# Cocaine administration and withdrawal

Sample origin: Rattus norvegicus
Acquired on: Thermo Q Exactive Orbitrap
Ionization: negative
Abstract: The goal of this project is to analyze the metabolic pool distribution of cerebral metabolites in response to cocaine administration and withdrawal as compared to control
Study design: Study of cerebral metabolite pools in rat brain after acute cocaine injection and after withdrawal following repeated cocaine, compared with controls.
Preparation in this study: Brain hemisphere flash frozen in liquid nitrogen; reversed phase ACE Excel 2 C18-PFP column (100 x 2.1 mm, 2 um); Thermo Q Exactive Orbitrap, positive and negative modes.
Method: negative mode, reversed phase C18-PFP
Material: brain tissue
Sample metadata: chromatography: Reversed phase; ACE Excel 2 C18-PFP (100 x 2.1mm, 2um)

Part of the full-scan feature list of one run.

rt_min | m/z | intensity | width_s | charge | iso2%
1.50 | 302.1 | 1.7e4 | 2 | - | -
1.50 | 259.2 | 1.2e4 | 2 | 1 | -
1.50 | 623.0 | 9.4e3 | 2 | 1 | 23
1.50 | 475.2 | 9.1e3 | 2 | - | -
1.50 | 612.2 | 6.1e3 | 2 | - | -
1.51 | 257.1 | 2.9e4 | 2 | - | -
1.51 | 274.1 | 2.1e4 | 2 | - | -
1.51 | 680.0 | 1.2e4 | 3 | - | -
1.51 | 700.2 | 6.5e3 | 2 | 1 | -
1.51 | 389.2 | 5.3e3 | 6 | 1 | -
1.52 | 228.1 | 2.0e4 | 2 | - | -
1.52 | 476.2 | 1.9e4 | 2 | 1 | -
1.52 | 755.8 | 1.6e4 | 2 | 1 | -
1.52 | 503.1 | 1.5e4 | 2 | 1 | -
1.52 | 305.2 | 9.0e3 | 2 | - | -
1.52 | 627.1 | 8.1e3 | 2 | - | -
1.52 | 620.1 | 7.6e3 | 2 | - | -
1.52 | 629.0 | 6.9e3 | 4 | - | -
1.52 | 833.2 | 6.3e3 | 2 | - | -
1.52 | 227.2 | 5.9e3 | 2 | - | -
1.52 | 711.1 | 5.6e3 | 3 | - | -
1.52 | 214.2 | 5.4e3 | 2 | - | -
1.53 | 736.1 | 3.2e4 | 3 | 1 | -
1.53 | 681.1 | 1.9e4 | 2 | 1 | 15
1.53 | 451.1 | 1.6e4 | 2 | - | -
1.53 | 606.3 | 6.7e3 | 4 | - | -
1.53 | 568.3 | 5.8e3 | 2 | - | -
1.53 | 279.1 | 5.6e3 | 2 | 1 | -
1.53 | 835.1 | 2.8e4 | 2 | 1 | 14
1.53 | 330.2 | 2.6e4 | 2 | 1 | -
1.53 | 444.2 | 2.4e4 | 2 | - | -
1.53 | 597.9 | 2.0e4 | 2 | - | -
1.53 | 712.2 | 1.5e4 | 4 | - | -
1.53 | 251.1 | 6.7e3 | 2 | 1 | -
1.54 | 712.0 | 1.2e4 | 4 | - | -
1.54 | 256.2 | 1.1e4 | 2 | - | -
1.54 | 207.1 | 5.7e3 | 3 | - | -
1.54 | 632.9 | 5.7e3 | 2 | - | -
1.54 | 367.1 | 5.6e3 | 3 | - | -
1.55 | 208.1 | 2.2e4 | 2 | 1 | 22
